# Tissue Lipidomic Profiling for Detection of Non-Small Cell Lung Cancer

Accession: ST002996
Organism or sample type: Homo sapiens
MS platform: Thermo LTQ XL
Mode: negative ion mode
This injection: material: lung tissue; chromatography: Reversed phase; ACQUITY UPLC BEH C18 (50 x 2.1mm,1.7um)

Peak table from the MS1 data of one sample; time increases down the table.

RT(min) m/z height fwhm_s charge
11.58 912.6547 2.9e4 11 -
11.58 138.0082 2.6e4 12 -
11.60 299.2584 2.5e4 11 -
11.62 894.6593 1.1e5 37 1
11.62 924.6471 2.5e4 24 -
11.64 874.6745 4.7e4 49 -
11.64 230.0310 3.8e4 81 -
11.66 133.9980 5.3e5 61 -
11.66 152.9926 1.7e5 259 -
11.66 868.6437 1.0e5 32 -
11.66 784.9564 3.8e4 31 2
11.66 193.0857 2.7e4 12 -
11.68 107.0234 5.6e4 104 -
11.68 654.5663 3.4e4 23 1
11.68 209.0092 3.2e4 61 -
11.68 911.5642 2.7e4 19 -
11.68 158.9771 2.7e4 56 -
11.68 160.0502 2.5e4 14 -
11.68 737.5312 2.4e4 10 -
11.70 183.0654 3.0e4 32 -
11.70 221.0304 2.7e4 11 -
11.70 120.0187 2.6e4 8 -
11.72 139.0055 1.4e5 128 -
11.72 818.6260 1.2e5 37 1
11.72 900.5938 3.6e4 42 -
11.72 306.0827 3.4e4 32 -
11.72 136.8901 3.1e4 30 -
11.74 171.0298 2.7e4 12 -
11.74 197.0091 2.7e4 12 -
11.76 151.0134 8.1e4 69 -
11.76 782.5969 6.7e4 23 -
11.76 135.9695 6.1e4 45 -
11.76 763.4447 4.8e4 48 -
11.76 180.0036 4.1e4 63 -
11.76 644.5380 3.5e4 29 -
11.76 786.4656 3.3e4 11 -
11.76 192.0038 3.2e4 10 -
11.76 923.6465 3.1e4 32 -
11.76 232.9308 2.7e4 17 -
11.76 876.6234 2.5e4 12 -
11.78 136.0137 1.5e5 154 -
11.78 119.0235 7.9e4 208 -
11.78 155.0083 6.5e4 96 -
11.78 167.0084 3.2e4 62 -
11.78 219.0147 3.1e4 12 -
11.78 664.5875 2.8e4 7 -
11.78 630.5494 2.7e4 10 -
11.78 162.0295 2.7e4 29 -
11.78 164.0339 2.5e4 10 -
11.80 136.9977 2.3e5 124 -
11.80 126.9034 1.3e5 97 -
11.80 223.0099 5.2e4 65 -
11.80 194.0194 3.9e4 64 -
11.80 184.0139 3.9e4 144 -
11.80 169.0501 3.1e4 69 -
11.80 127.0385 2.6e4 40 -
11.80 311.2011 2.5e4 17 -
11.82 134.8931 9.7e4 33 -
11.82 696.5692 5.9e4 20 -
11.82 706.6002 4.9e4 32 1
11.82 195.0497 4.6e4 106 -
11.82 231.0149 3.3e4 96 -
11.82 118.0395 2.9e4 59 -
11.84 920.6753 2.7e5 31 1
11.84 133.0127 2.6e5 93 -
11.84 697.5725 6.4e4 25 -
11.84 175.0248 4.1e4 83 -
11.84 163.0135 3.8e4 103 -
11.84 840.6112 2.5e4 15 -
11.86 134.8634 1.6e5 63 -
11.86 136.8617 8.8e4 43 -
11.86 123.9005 6.7e4 114 -
11.86 204.9559 5.8e4 127 -
11.86 299.9183 5.7e4 54 -
11.86 723.5870 5.2e4 18 -
11.86 671.5570 4.8e4 26 -
11.86 679.5058 3.1e4 18 -
11.86 667.0614 2.8e4 36 -
11.86 809.5171 2.7e4 13 -
11.86 610.5610 2.5e4 33 -
11.88 468.1348 7.6e4 73 -
11.88 152.0086 5.9e4 62 -
11.88 670.5534 5.8e4 23 -
11.88 680.5826 4.4e4 45 -
11.88 168.0037 3.2e4 38 -
11.88 120.0187 2.9e4 8 -
11.90 225.0117 5.3e4 51 -
11.90 749.5735 3.7e4 31 -
11.90 288.0718 3.4e4 42 -
11.90 681.5826 3.2e4 12 -
11.90 159.1012 2.4e4 14 -
11.92 144.0552 3.7e4 131 -
11.94 237.0255 4.8e4 61 -
11.94 160.0502 3.9e4 38 -
11.94 184.0251 3.1e4 76 -
11.94 127.9973 2.8e4 74 -
11.96 207.9989 9.5e4 159 -
11.96 159.0298 7.1e4 219 -
11.96 748.5688 6.3e4 35 -
11.96 163.0247 5.2e4 93 -
11.96 774.5866 4.4e4 30 -
11.96 109.0391 4.3e4 212 -
11.96 679.5313 2.6e4 11 -
11.96 180.8582 2.4e4 6 -
11.98 803.5631 4.5e4 44 -
11.98 155.0347 3.9e4 80 -
11.98 123.0184 3.2e4 36 -
11.98 692.6183 3.1e4 29 -
11.98 132.0552 3.0e4 43 -
11.98 136.0501 2.5e4 10 -
11.98 170.0346 2.5e4 12 -
12.00 702.5433 4.8e5 45 1
12.00 164.9927 1.3e5 133 -
12.00 130.0395 5.3e4 106 -
12.00 726.6258 5.2e4 26 1
12.01 180.9720 9.1e4 115 -
12.01 840.6553 6.9e4 52 1
12.01 376.0853 2.7e4 25 -
12.01 757.5791 2.7e4 35 -
12.03 1180.7836 9.6e4 30 -
12.03 795.6152 5.4e4 33 -
12.03 193.0857 3.1e4 43 -
12.03 744.6199 2.9e4 18 -
12.06 716.5957 5.6e4 27 -
12.06 909.6463 3.1e4 13 -
12.07 172.0965 2.8e4 5 -
12.07 183.0035 2.6e4 10 -
12.07 1169.7521 2.6e4 18 -
12.09 1178.7772 3.5e5 29 1
12.09 794.6131 1.4e5 29 -
12.09 870.6565 8.7e4 31 -
12.09 743.6138 6.6e4 29 -
12.09 121.0391 5.8e4 87 -
12.09 122.0312 2.9e4 29 -
12.11 796.5456 5.4e4 23 -
12.11 596.5614 4.7e4 30 1
12.11 717.5990 4.3e4 27 -
12.11 325.2166 3.1e4 36 -
12.11 879.5031 2.8e4 15 -
12.13 248.9596 6.1e4 35 -
12.13 846.6213 3.3e4 7 -
12.13 204.9991 3.3e4 62 -
12.13 185.0449 2.5e4 17 -
12.15 177.0180 2.9e4 41 -
12.15 171.0298 2.6e4 13 -
12.17 249.9773 1.6e5 10 -
12.17 235.9251 1.3e5 5 -
12.17 224.8025 6.9e4 30 -
12.17 789.9668 6.0e4 24 1
12.17 226.8002 5.4e4 39 -
12.17 142.0395 4.7e4 171 -
12.17 890.6745 4.0e4 25 -
12.17 1181.7863 3.3e4 25 -
12.17 941.6735 3.2e4 14 -
12.17 768.5950 3.1e4 38 -
12.17 879.0000 3.1e4 17 -
12.17 167.0347 2.8e4 21 -
12.17 125.8986 2.8e4 32 -
12.19 814.6401 5.9e4 37 1
12.19 1168.7488 2.9e4 24 -
12.19 173.0452 2.8e4 31 -
12.21 407.1679 3.5e4 38 -
12.23 622.5770 2.4e5 26 -
12.23 134.0344 5.1e4 127 -
12.23 940.6689 5.1e4 31 -
12.23 106.0394 3.0e4 27 -
12.23 199.0963 2.9e4 33 -
12.23 865.6561 2.6e4 8 -
12.25 872.6830 1.4e5 30 -
12.25 758.5673 7.3e4 29 1
12.25 889.6709 6.3e4 18 -
12.25 790.4703 4.1e4 25 2
12.25 140.0239 3.0e4 18 -
12.27 862.6529 1.1e5 21 1
12.27 822.6004 9.3e4 37 1
12.27 232.9306 3.2e4 22 -
12.27 818.6495 3.0e4 15 -
12.27 204.9878 2.9e4 14 -
12.29 623.5804 1.1e5 26 1
12.29 136.0501 2.4e4 7 -
12.31 1152.7617 1.5e5 27 1
12.31 381.2791 3.4e4 32 -
12.31 285.2064 3.1e4 50 -
12.31 159.1012 2.7e4 12 -
12.33 810.9519 4.7e4 14 2
12.33 113.9873 4.6e4 140 -
12.33 311.2010 3.8e4 44 -
12.33 836.6362 3.1e4 10 -
12.33 120.0187 2.6e4 8 -
12.33 306.0825 2.6e4 5 -
12.35 368.2667 3.7e4 105 -
12.35 248.9724 3.2e4 48 -
12.35 715.5456 2.9e4 26 -
12.35 181.0503 2.7e4 31 -
12.35 149.9817 2.4e4 14 -
12.37 648.9129 2.7e4 19 -
12.37 171.0298 2.6e4 21 -
12.39 896.6731 9.2e4 20 1
12.39 308.0981 5.2e4 138 -
12.39 798.4641 3.5e4 21 -
12.39 132.0551 2.8e4 9 -
12.39 288.0718 2.6e4 30 -
12.41 481.3313 4.3e4 159 -
12.41 170.0446 2.6e4 17 -
12.43 846.6669 6.2e4 24 -
12.43 690.5642 3.4e4 32 -
12.43 727.6268 2.7e4 11 -
12.43 163.0386 2.6e4 44 -
12.45 1185.3029 4.1e4 26 -
12.45 199.0963 2.6e4 16 -
12.47 883.6274 3.4e4 46 -
12.47 853.6594 3.1e4 41 -
12.47 115.0020 3.0e4 7 -
12.47 117.0541 2.6e4 9 -
12.49 674.6085 1.7e5 21 1
12.49 1185.7339 5.1e4 30 1
12.49 850.6465 2.8e4 11 -
12.49 122.0061 2.4e4 35 -
12.51 667.0613 3.2e4 21 -
12.51 694.5810 3.1e4 13 -
12.51 125.8986 3.1e4 8 -
12.51 197.0091 2.4e4 24 -
12.53 894.6201 4.6e4 44 -
12.53 742.5947 4.6e4 16 -
12.53 100.9319 3.0e4 19 -
12.53 143.0343 2.8e4 8 -
12.55 1183.2963 1.6e5 20 2
12.55 129.0177 8.9e4 437 -
12.55 858.6100 5.7e4 26 -
12.55 214.4202 5.0e4 38 -
12.55 908.6422 4.0e4 56 -
12.55 987.6334 3.8e4 20 -
12.55 679.5311 2.8e4 12 -
12.55 170.0094 2.7e4 40 -
12.57 861.6863 1.3e5 33 1
12.57 874.6639 8.7e4 26 -
12.57 909.6457 6.4e4 30 -
12.57 797.9643 4.7e4 14 -
12.57 870.6144 3.4e4 22 -
12.57 183.1013 3.1e4 11 -
12.57 698.5127 2.9e4 16 -
12.57 974.6452 2.8e4 21 -
12.59 925.6611 3.7e5 43 1
12.59 704.5585 1.2e5 36 -
12.59 214.6709 3.1e4 23 -
12.59 140.0239 2.7e4 16 -
12.59 145.0140 2.5e4 12 -
12.59 166.0245 2.4e4 16 -
12.61 171.1013 5.5e4 122 -
12.61 724.5247 3.6e4 38 -
12.61 150.9900 3.5e4 8 -
12.61 652.5117 3.3e4 36 -
12.61 147.0284 3.3e4 20 -
12.63 857.5886 1.0e5 33 1
12.63 177.0179 3.5e4 52 -
12.63 618.5812 3.4e4 23 -
12.63 207.1015 2.5e4 9 -
12.65 133.9980 5.0e5 7 -
12.65 705.5614 6.1e4 33 -
12.65 973.6440 4.4e4 27 -
12.65 151.0385 4.1e4 31 -
12.65 127.0133 3.7e4 158 -
12.65 764.5558 3.0e4 11 -
12.65 777.6023 2.8e4 9 -
12.67 754.5744 4.2e5 56 1
12.67 857.7621 1.1e5 34 -
12.67 111.0071 2.8e4 26 -
12.69 1016.7244 4.2e5 36 1
12.69 797.6504 3.6e5 27 -
12.69 731.5749 9.9e4 30 -
12.69 458.4205 5.6e4 55 -
12.69 735.5862 4.2e4 36 -
12.69 153.0290 3.8e4 24 -
12.69 186.0296 2.9e4 8 -
12.71 281.2478 4.2e4 70 -
12.71 136.0388 2.7e4 22 -
12.71 155.0699 2.7e4 27 -
12.71 937.6730 2.6e4 13 -
12.73 703.5991 3.2e4 21 -
12.73 460.3295 3.1e4 60 -
12.73 667.5976 3.0e4 21 -
12.73 163.0387 2.8e4 31 -
12.73 791.5980 2.7e4 7 -
12.75 146.0443 6.4e4 60 -
12.75 223.1328 4.0e4 41 -
12.75 176.9608 4.0e4 124 -
12.75 157.0855 4.0e4 100 -
12.75 154.0131 3.3e4 103 -
12.75 193.0143 2.7e4 28 -
12.76 112.9816 8.2e4 6 -
12.76 115.0384 6.0e4 36 -
12.76 902.7039 4.3e4 29 -
12.76 724.9094 3.3e4 27 -
12.80 178.9764 3.9e5 298 -
12.80 677.5834 6.6e4 14 -
12.80 223.0273 5.3e4 23 -
12.80 122.0344 4.3e4 129 -
12.80 162.9812 4.2e4 202 -
12.80 876.6882 3.8e4 13 -
12.80 149.9753 2.7e4 20 -
12.82 256.9544 7.6e4 88 -
12.82 201.1120 6.1e4 45 -
12.82 1171.2917 4.9e4 33 -
12.82 239.0586 3.3e4 12 -
12.82 938.6542 3.0e4 10 -
12.82 140.0337 2.7e4 49 -
12.84 133.9980 4.9e5 8 -
12.84 630.5397 1.4e5 43 -
12.84 126.0010 7.2e4 51 -
12.84 327.2534 2.9e4 44 -
12.84 230.0310 2.4e4 21 -
12.86 762.5289 3.3e4 5 -
12.86 160.0502 2.9e4 23 -
12.88 732.6118 4.6e4 26 -
12.88 901.6549 3.4e4 18 -
12.88 163.0499 3.3e4 19 -
12.88 126.0180 2.8e4 26 -
12.90 628.5430 4.5e5 41 1
12.90 631.5436 6.4e4 39 -
12.90 592.5659 5.9e4 26 -
12.90 145.0855 4.5e4 197 -
12.90 172.0965 3.4e4 30 -
12.90 136.0501 3.1e4 16 -
12.90 150.9900 2.7e4 10 -
12.92 195.0497 3.5e4 29 -
12.92 793.5571 3.0e4 14 -
12.92 775.9499 3.0e4 7 -
12.92 1019.7324 2.9e4 20 -
12.96 861.6404 1.3e5 53 -
12.96 734.6289 1.0e5 22 -
12.96 215.1277 4.0e4 58 -
12.96 115.0020 3.5e4 38 -
12.96 718.5973 3.1e4 22 -
12.96 822.6350 3.0e4 8 -
12.96 127.0749 2.6e4 19 -
12.96 153.0178 2.5e4 15 -
12.98 764.6036 1.2e5 27 1
12.98 733.6148 3.3e4 8 -
12.98 667.0610 3.3e4 10 -
12.98 221.0300 3.0e4 27 -
12.98 646.6032 2.6e4 15 -
12.98 248.9724 2.6e4 11 -
13.00 729.6122 1.3e5 25 1
13.00 283.2635 3.2e4 83 -
13.00 229.1435 2.4e4 37 -
13.01 121.0027 3.3e5 14 -
13.01 137.0341 3.7e4 127 -
13.01 231.0862 3.2e4 14 -
13.01 118.0394 2.9e4 17 -
13.01 184.0140 2.8e4 10 -
13.01 109.0027 2.5e4 17 -
13.03 145.9981 5.6e5 27 -
13.03 112.9976 3.5e4 53 -
13.03 165.0396 2.9e4 26 -
13.03 155.0698 2.7e4 7 -
13.07 787.6193 5.8e4 26 -
13.07 710.6012 4.9e4 26 -
13.07 762.6256 4.7e4 15 -
13.07 169.0501 3.8e4 24 -
13.07 311.2010 3.1e4 12 -
13.07 193.0857 3.0e4 28 -
13.09 684.5774 9.8e4 32 -
13.09 163.0023 5.0e4 156 -
13.09 735.6323 4.8e4 31 -
13.11 133.9980 4.9e5 15 -
13.11 117.0176 5.8e4 87 -
13.11 133.0391 4.5e4 38 -
13.11 127.0133 4.0e4 21 -
13.11 167.0348 3.0e4 8 -
13.13 173.0451 3.4e4 6 -
13.13 206.0194 3.1e4 11 -
13.16 655.5620 4.2e5 47 1
13.16 709.5988 1.9e5 31 -
13.16 788.6200 4.6e4 26 -
13.16 308.0980 4.2e4 21 -
13.16 106.0394 3.3e4 14 -
13.16 626.5714 3.1e4 26 -
13.18 683.5746 3.4e5 32 -
13.18 818.6479 3.6e4 10 -
13.20 171.0186 5.7e4 285 -
13.20 338.1966 4.5e4 66 -
13.20 726.6241 3.8e4 27 -
13.20 112.0023 3.7e4 42 -
13.20 713.6042 3.6e4 16 -
13.22 654.5583 5.0e5 25 -
13.22 769.6215 3.9e5 26 1
13.22 231.9306 3.3e5 9 -
13.22 132.8663 3.1e5 6 -
13.22 187.9406 2.2e5 7 -
13.22 249.9772 1.2e5 6 -
13.22 235.9252 9.3e4 9 -
13.22 136.8614 8.2e4 11 -
13.22 738.5857 7.0e4 15 -
13.22 532.9241 4.8e4 25 -
13.22 139.0133 4.7e4 140 -
13.22 175.0246 3.5e4 10 -
13.22 150.0010 3.5e4 23 -
13.22 694.6165 3.4e4 25 -
13.22 938.7805 2.9e4 17 -
13.24 165.0180 4.9e4 35 -
